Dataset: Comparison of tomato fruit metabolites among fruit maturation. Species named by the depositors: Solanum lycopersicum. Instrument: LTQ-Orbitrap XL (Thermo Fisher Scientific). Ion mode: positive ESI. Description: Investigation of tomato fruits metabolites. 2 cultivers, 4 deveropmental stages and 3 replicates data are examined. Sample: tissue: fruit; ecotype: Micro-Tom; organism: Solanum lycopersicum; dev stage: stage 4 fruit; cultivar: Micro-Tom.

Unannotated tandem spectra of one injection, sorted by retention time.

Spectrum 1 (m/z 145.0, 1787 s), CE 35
Vs (60-100%): 144.5. W (0-5%): 145.5.

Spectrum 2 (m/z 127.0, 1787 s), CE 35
Vs (60-100%): 126.6. W (0-5%): 127.5.

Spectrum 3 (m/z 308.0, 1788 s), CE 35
Vs (60-100%): 290.7. M (5-25%): 249.8	253.7	265.0	266.8	272.8	279.8. W (0-5%): 234.0.

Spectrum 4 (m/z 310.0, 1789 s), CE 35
Vs (60-100%): 292.7. M (5-25%): 281.9	289.3. W (0-5%): 252.1.

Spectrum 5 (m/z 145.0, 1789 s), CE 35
Vs (60-100%): 144.7. W (0-5%): 145.5.

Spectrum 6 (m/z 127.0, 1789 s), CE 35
Vs (60-100%): 126.5. W (0-5%): 127.5.

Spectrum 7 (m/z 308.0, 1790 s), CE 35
Vs (60-100%): 289.9. M (5-25%): 172.0	272.9. W (0-5%): 270.8.

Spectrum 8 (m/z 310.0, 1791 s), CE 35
Vs (60-100%): 227.9	233.8	264.7	267.7	281.7	300.1. S (25-60%): 238.9	251.9	262.8	301.3. M (5-25%): 283.9.

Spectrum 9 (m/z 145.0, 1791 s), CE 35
Vs (60-100%): 144.5. W (0-5%): 145.5.

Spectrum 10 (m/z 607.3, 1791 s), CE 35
Vs (60-100%): 606.9.

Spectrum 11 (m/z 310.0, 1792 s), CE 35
Vs (60-100%): 292.8. S (25-60%): 263.9. M (5-25%): 122.9	232.8	251.7	264.7	265.9	289.3	301.0. W (0-5%): 241.3.

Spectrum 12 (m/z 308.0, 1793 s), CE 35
Vs (60-100%): 290.7. M (5-25%): 271.2	284.0	288.2. W (0-5%): 244.2.

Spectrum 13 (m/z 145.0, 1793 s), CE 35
Vs (60-100%): 144.5. W (0-5%): 145.5.

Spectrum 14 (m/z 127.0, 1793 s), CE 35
Vs (60-100%): 126.5. W (0-5%): 127.5.

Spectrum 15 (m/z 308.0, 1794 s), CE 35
Vs (60-100%): 289.7. S (25-60%): 290.8. M (5-25%): 178.8	265.3	305.2.

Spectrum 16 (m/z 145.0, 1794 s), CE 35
Vs (60-100%): 144.5. W (0-5%): 145.5.

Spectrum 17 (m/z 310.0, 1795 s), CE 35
Vs (60-100%): 291.8. M (5-25%): 138.1	263.7	264.9. W (0-5%): 183.8.

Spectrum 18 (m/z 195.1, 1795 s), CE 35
Vs (60-100%): 194.6.

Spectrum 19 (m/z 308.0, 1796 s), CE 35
Vs (60-100%): 289.7	290.9. S (25-60%): 280.7. M (5-25%): 181.8	272.8	281.7.

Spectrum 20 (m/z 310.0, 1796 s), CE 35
Vs (60-100%): 291.7. S (25-60%): 292.7. M (5-25%): 267.8	275.3	279.9	281.8	289.3	294.8	300.7.

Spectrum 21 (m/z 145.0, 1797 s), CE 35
Vs (60-100%): 144.7.

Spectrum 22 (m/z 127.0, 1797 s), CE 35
Vs (60-100%): 126.5. W (0-5%): 127.5.

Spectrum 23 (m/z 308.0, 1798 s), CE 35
Vs (60-100%): 289.8. S (25-60%): 290.8. M (5-25%): 186.8	234.9	284.3.

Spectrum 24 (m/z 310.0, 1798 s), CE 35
Vs (60-100%): 291.3. S (25-60%): 267.8	278.7. M (5-25%): 262.9	281.9	282.8.

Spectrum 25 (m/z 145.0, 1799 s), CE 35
Vs (60-100%): 144.6. W (0-5%): 145.5.

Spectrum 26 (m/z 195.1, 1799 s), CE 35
Vs (60-100%): 194.6.

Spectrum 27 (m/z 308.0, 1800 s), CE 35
Vs (60-100%): 289.7. M (5-25%): 180.9.

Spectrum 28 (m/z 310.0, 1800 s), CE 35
Vs (60-100%): 292.8. S (25-60%): 283.0. M (5-25%): 172.9	209.8	266.9	273.8	275.1	284.0.

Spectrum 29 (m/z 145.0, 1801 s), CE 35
Vs (60-100%): 134.8.

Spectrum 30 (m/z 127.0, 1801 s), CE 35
Vs (60-100%): 126.5. W (0-5%): 127.4.
